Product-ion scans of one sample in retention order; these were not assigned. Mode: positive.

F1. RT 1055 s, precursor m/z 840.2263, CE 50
{111.4193=100 | 133.0409=93 | 225.5506=95 | 558.4620=98}

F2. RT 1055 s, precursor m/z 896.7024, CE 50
{94.1267=30 | 99.6211=31 | 110.0713=100}

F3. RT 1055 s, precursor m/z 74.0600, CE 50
{46.0651=100}

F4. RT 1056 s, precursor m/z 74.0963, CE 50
{46.0651=11 | 74.0964=100}

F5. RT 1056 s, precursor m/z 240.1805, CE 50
{51.2632=79 | 61.4737=100 | 74.0732=74 | 157.7363=74}

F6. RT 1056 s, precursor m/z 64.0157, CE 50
{41.2864=100 | 48.2799=95}

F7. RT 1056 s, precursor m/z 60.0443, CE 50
{42.0339=2 | 43.0178=36 | 60.0443=100}

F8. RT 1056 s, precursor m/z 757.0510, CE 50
{83.0599=31 | 84.0808=60 | 86.0967=42 | 94.9885=33 | 110.0715=100 | 129.1022=44 | 153.0253=35 | 275.1992=31 | 299.7960=31 | 311.3423=31 | 695.6402=30}

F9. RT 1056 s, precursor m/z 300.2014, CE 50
{54.0518=86 | 75.9912=84 | 76.9959=79 | 96.8617=87 | 175.8278=83 | 259.2346=100}

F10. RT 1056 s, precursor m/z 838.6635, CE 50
{98.8721=100 | 102.8984=83 | 139.0130=75 | 148.0500=76 | 155.1107=85 | 263.1110=87}

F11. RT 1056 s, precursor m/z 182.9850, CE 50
{42.4809=99 | 139.2254=100}

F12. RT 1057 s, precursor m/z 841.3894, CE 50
{1141.9232=86 | 2730.3665=86 | 3275.5232=100 | 5104.4502=100}

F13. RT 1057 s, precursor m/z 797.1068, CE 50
{702.0852=100}

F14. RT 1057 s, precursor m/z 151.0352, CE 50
{45.0335=100 | 68.9821=61 | 82.0137=35 | 92.9668=30 | 100.0243=41 | 128.0199=77 | 151.0363=39}

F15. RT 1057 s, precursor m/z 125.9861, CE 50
{61.9460=43 | 84.9598=51 | 108.0446=100}

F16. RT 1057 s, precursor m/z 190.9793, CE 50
{94.4848=56 | 105.9630=100 | 110.1772=64 | 125.4340=49 | 133.4537=55 | 163.9534=51}

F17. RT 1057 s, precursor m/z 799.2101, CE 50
{84.0805=71 | 92.0804=33 | 110.0716=100 | 192.2442=34 | 724.2556=35}

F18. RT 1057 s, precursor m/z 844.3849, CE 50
{110.0713=100 | 113.0895=46 | 217.2760=58 | 221.2522=55 | 315.9109=50 | 590.9152=56 | 627.4949=51 | 835.3895=51}

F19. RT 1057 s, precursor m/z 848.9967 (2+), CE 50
{782.8282=85 | 834.1768=100 | 1015.4827=80}

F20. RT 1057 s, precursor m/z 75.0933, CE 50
{42.6039=23 | 46.0650=100 | 47.0683=81 | 47.8957=21 | 58.4316=29 | 59.8842=23 | 73.5239=22}

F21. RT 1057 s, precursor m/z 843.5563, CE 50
{107.3846=45 | 110.0714=100 | 123.2944=54 | 133.2090=56 | 165.7801=50}

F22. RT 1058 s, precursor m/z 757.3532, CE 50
{83.9987=100 | 148.9029=92 | 260.1092=85 | 682.9154=96}

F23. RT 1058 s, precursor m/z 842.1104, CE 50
{110.0712=100 | 431.5009=30 | 540.9594=28 | 715.4338=32 | 811.7338=35}

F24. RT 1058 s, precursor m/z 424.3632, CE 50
{54.8141=100 | 301.5865=92 | 417.4922=95}

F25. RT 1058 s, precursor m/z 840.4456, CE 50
{110.0714=100 | 149.1393=40 | 348.9056=43 | 515.0845=43 | 682.3961=43}

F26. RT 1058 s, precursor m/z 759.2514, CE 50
{96.0575=85 | 110.0717=100 | 169.9201=80 | 208.8554=95 | 362.7420=91 | 547.6910=93}

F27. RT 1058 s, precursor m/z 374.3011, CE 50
{71.8933=87 | 76.5271=85 | 120.7980=84 | 193.4071=100 | 207.1918=83}

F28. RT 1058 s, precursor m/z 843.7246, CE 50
{110.0719=92 | 232.9016=95 | 261.0061=100 | 290.8515=95}

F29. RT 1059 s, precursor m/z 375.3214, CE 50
{60.5215=95 | 77.5447=100 | 175.5624=93 | 216.8347=93 | 246.0441=92 | 355.8418=99}

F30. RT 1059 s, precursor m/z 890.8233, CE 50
{407.5963=68 | 430.7318=89 | 530.0547=74 | 530.3915=74 | 559.7668=79 | 560.2466=92 | 578.1971=100 | 625.7963=71 | 637.5909=78 | 662.7780=77 | 678.5768=88 | 831.6719=82 | 873.6531=81}

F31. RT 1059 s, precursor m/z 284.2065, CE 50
{59.3267=78 | 68.8310=81 | 75.8735=100 | 78.1190=87 | 119.2285=88}

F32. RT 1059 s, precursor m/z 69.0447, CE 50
{69.0446=100}

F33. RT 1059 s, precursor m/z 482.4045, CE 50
{59.9113=59 | 61.9220=62 | 89.0598=100 | 250.8818=71}

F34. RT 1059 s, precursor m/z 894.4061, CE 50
{119.9925=97 | 128.8666=100 | 367.8306=96}

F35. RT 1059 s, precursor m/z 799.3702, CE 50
{110.0720=100 | 114.8709=75 | 308.0040=80 | 614.2939=85}

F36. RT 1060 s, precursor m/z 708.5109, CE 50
{212.8680=18 | 251.0470=35 | 327.0772=91 | 383.1393=76 | 439.2055=83 | 466.8507=17 | 495.2681=100 | 510.6883=20 | 551.3289=98 | 556.4868=18 | 607.3909=50}

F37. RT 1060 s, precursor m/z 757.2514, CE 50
{84.0810=100 | 110.0711=70 | 149.9388=66 | 503.4028=69}

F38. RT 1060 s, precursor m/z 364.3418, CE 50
{51.8995=94 | 93.0809=89 | 94.9587=89 | 99.8524=99 | 196.1528=100 | 304.8757=90}

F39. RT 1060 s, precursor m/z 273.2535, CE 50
{54.1566=71 | 57.1533=76 | 89.8781=81 | 94.1528=72 | 103.3884=86 | 118.5386=64 | 130.0637=74 | 146.7029=81 | 180.0812=100 | 186.7062=80 | 226.3905=75}

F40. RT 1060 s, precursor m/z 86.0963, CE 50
{86.0967=100 | 86.4608=24}

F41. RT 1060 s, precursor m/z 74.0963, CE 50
{46.0651=11 | 74.0964=100}

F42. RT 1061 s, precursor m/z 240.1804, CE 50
{59.9938=84 | 89.0600=89 | 94.0930=100 | 100.8739=81}

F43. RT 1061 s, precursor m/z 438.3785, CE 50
{70.8864=69 | 89.0595=100 | 116.8710=75 | 347.0828=86}

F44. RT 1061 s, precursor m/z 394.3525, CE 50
{103.2660=91 | 107.5971=88 | 126.5173=100 | 138.6165=96}

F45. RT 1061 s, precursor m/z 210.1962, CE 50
{50.8272=80 | 69.6647=93 | 76.0395=100 | 105.0353=83 | 121.0748=88}

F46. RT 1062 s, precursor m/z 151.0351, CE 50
{45.0334=100 | 66.8823=38 | 82.0139=61 | 82.1039=38 | 86.9925=53 | 110.0089=71 | 122.8544=34 | 128.0190=70 | 151.0356=70}

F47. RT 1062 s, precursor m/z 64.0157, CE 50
{43.7592=100 | 61.0124=100}

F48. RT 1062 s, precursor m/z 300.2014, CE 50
{53.7367=98 | 61.7273=85 | 65.4190=79 | 79.0345=83 | 89.6042=100 | 119.3060=83 | 170.1459=81 | 171.2112=82}

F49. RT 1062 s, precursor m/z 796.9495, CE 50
{400.9256=100}

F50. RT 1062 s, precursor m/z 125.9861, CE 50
{45.5783=59 | 68.3658=67 | 76.6442=59 | 83.1007=58 | 86.2412=63 | 108.0444=100 | 111.4999=65}

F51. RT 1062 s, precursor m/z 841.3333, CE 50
{534.8207=90 | 738.7780=100}

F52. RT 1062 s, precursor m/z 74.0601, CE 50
{46.0651=100}

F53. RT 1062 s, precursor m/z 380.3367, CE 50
{61.7881=99 | 63.6240=100 | 89.0605=80 | 112.4480=90 | 141.7566=95 | 145.5836=86 | 163.1803=91}

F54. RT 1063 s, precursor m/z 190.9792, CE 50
{46.9020=58 | 94.3054=64 | 105.9630=100}

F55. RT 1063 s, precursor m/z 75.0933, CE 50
{40.0773=24 | 41.9758=21 | 46.0649=100 | 47.0684=78 | 53.0070=23 | 70.4450=21 | 73.5445=24}

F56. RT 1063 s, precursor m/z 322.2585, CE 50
{64.7804=93 | 65.8620=93 | 122.4130=98 | 147.1160=90 | 151.9527=100 | 305.7804=100}

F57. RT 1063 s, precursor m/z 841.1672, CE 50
{95.2642=50 | 110.0712=100 | 115.4717=43 | 200.3462=45 | 340.5995=41 | 428.3394=47}

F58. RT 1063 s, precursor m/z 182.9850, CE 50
{42.6126=82 | 50.8201=73 | 51.5293=74 | 104.0087=100}

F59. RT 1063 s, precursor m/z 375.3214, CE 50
{54.8984=94 | 59.0654=99 | 83.0206=100 | 83.8872=84 | 229.8652=86 | 286.9520=90}

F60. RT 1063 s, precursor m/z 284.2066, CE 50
{64.6150=100 | 110.9935=100}

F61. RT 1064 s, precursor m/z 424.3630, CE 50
{89.0598=95 | 108.8579=92 | 194.8524=100 | 295.9408=90}

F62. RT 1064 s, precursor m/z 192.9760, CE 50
{63.6415=93 | 68.4978=84 | 68.6170=87 | 76.9585=90 | 87.7654=96 | 101.8920=94 | 116.8229=100 | 150.9590=94}

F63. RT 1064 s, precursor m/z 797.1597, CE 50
{110.0710=100 | 297.0194=78 | 336.3296=71 | 359.7806=75 | 608.2836=79 | 703.6810=71}

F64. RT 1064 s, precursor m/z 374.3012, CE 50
{50.2657=93 | 52.8653=94 | 59.8813=83 | 62.4134=86 | 82.7661=79 | 93.7433=87 | 342.6499=100}

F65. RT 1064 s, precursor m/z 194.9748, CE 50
{45.0334=100 | 60.9503=17 | 89.0594=38}

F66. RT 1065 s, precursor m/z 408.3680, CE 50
{50.2432=100 | 141.3061=96}

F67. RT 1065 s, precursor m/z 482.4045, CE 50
{52.5208=84 | 94.8195=100 | 107.4502=80 | 119.9516=72 | 137.6950=75 | 175.7717=96 | 335.8302=89 | 348.3191=82}

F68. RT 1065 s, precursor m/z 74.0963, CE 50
{46.0651=11 | 74.0964=100}

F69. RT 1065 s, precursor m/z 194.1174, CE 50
{58.0652=23 | 107.0491=23 | 135.0442=100 | 194.1173=66}

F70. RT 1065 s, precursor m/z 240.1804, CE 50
{54.3710=100 | 55.9076=100}

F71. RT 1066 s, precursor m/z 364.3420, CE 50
{58.7707=70 | 70.5482=79 | 77.1072=75 | 139.2179=70 | 179.7139=100 | 200.2279=79 | 294.4132=76}

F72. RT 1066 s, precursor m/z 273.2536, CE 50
{88.4515=48 | 93.2071=45 | 104.4285=60 | 105.1106=46 | 180.0807=100 | 187.6369=54}

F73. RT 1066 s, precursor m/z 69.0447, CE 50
{44.3497=15 | 49.1294=14 | 50.8999=13 | 52.6548=14 | 56.1007=13 | 69.0445=100}

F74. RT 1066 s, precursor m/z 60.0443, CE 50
{42.0338=2 | 43.0178=35 | 60.0443=100}

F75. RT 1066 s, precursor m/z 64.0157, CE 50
{49.3862=92 | 51.6236=100}

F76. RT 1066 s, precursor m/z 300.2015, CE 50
{54.7280=100 | 64.7691=83 | 83.8229=90 | 89.0597=99 | 109.0231=84}

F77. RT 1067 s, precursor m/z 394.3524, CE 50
{56.2833=86 | 323.2574=100}

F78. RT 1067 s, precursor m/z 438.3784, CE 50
{56.7299=85 | 77.0922=100 | 87.2526=78 | 148.3772=81 | 179.3017=89}

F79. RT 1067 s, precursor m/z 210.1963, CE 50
{49.0152=100 | 68.8989=93 | 88.9840=97 | 160.8783=83}

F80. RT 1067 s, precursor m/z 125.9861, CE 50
{44.7818=38 | 45.6641=41 | 46.2610=42 | 51.3230=40 | 52.4997=39 | 86.1150=47 | 86.7749=47 | 95.2440=48 | 108.0447=100}

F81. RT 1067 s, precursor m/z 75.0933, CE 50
{40.5631=20 | 40.7236=21 | 40.9983=22 | 44.2864=20 | 46.0650=100 | 47.0684=66 | 49.1975=24 | 54.0231=27 | 65.4292=19}

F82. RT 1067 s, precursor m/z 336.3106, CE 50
{51.9884=80 | 54.2926=77 | 60.6536=79 | 118.3898=90 | 137.3832=74 | 153.2316=86 | 332.1141=100}

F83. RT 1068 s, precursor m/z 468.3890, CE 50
{58.6317=92 | 81.8022=78 | 94.0306=91 | 94.5118=86 | 96.5715=73 | 121.5392=75 | 206.6872=100 | 289.5716=79 | 320.1082=72 | 406.4583=85}

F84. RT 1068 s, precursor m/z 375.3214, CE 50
{57.7513=94 | 71.0607=80 | 76.3881=85 | 78.8637=89 | 121.0187=100 | 186.5510=85}

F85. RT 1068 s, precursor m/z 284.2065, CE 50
{54.0718=100 | 56.4071=82 | 58.5141=94 | 62.8046=85 | 157.9341=98 | 245.3369=92}

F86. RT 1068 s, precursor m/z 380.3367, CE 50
{64.7572=74 | 86.3481=82 | 94.4055=82 | 117.5382=79 | 159.7934=85 | 181.8575=100 | 229.5890=78 | 255.9199=90 | 306.1849=92}

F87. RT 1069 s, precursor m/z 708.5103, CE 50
{80.9404=11 | 251.0475=12 | 327.0771=75 | 383.1404=53 | 439.2029=31 | 495.2653=100 | 551.3285=94 | 607.3902=41}

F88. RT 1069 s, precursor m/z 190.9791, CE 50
{49.0987=67 | 50.8898=60 | 56.1044=72 | 93.8721=67 | 105.9634=100 | 172.7186=67 | 183.2697=73}

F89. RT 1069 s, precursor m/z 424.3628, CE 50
{59.9258=78 | 78.1088=86 | 96.9717=77 | 307.1845=87 | 414.6871=100}

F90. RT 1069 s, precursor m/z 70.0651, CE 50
{46.1153=15 | 70.0650=100}

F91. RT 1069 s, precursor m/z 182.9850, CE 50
{41.6918=100 | 43.6727=80 | 50.4138=85 | 55.2297=98 | 64.1116=86}

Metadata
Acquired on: Thermo Orbitrap Exploris 240
Run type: pooled QC
Sample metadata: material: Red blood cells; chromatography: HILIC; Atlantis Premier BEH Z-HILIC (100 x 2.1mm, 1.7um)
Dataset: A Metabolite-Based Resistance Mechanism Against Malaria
